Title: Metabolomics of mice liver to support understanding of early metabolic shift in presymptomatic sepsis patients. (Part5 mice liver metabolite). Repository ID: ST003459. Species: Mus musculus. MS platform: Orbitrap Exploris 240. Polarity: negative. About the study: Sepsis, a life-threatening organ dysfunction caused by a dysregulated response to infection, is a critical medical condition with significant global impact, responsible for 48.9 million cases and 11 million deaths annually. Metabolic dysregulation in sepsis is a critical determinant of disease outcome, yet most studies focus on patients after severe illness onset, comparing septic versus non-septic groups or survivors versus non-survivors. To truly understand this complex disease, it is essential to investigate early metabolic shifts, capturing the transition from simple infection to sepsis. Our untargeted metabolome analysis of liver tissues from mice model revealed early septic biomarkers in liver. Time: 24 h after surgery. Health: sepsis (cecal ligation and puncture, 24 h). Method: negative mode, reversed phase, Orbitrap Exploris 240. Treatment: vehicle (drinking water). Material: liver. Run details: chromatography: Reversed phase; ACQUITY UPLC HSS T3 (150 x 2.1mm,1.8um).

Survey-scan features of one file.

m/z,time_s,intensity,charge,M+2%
189.940,271,3.9e4,-,-
247.962,271,1.4e5,-,-
219.009,271,3.8e4,-,-
237.934,272,1.3e5,-,-
227.905,272,7.8e4,-,-
229.902,272,5.6e4,-,-
239.931,272,3.5e4,-,-
133.906,273,6.5e4,-,-
521.285,273,5.0e4,-,-
108.020,273,1.7e5,-,-
286.928,273,1.4e5,-,-
276.899,273,1.1e5,-,-
303.930,273,1.1e5,-,-
341.954,273,9.4e4,-,-
152.023,273,9.4e4,-,-
337.960,273,8.2e4,-,-
250.951,273,8.2e4,-,-
257.914,273,8.0e4,-,-
236.930,273,7.8e4,-,-
396.881,273,7.0e4,-,-
278.896,273,6.6e4,-,-
442.887,273,5.7e4,-,-
318.939,273,5.4e4,-,-
414.892,273,4.7e4,-,-
293.902,273,4.6e4,-,-
158.908,273,3.7e4,-,-
288.925,273,3.7e4,-,-
197.902,274,2.3e5,-,-
248.925,274,2.0e5,-,-
250.922,274,1.4e5,-,-
453.076,274,1.2e5,-,-
123.902,274,1.1e5,-,-
179.936,274,8.8e4,-,-
248.904,274,7.4e4,-,-
293.885,274,5.7e4,-,-
220.909,274,3.6e4,-,-
211.109,274,3.3e4,-,-
207.837,275,1.9e5,-,-
219.863,275,8.9e4,-,-
163.847,275,8.5e4,-,-
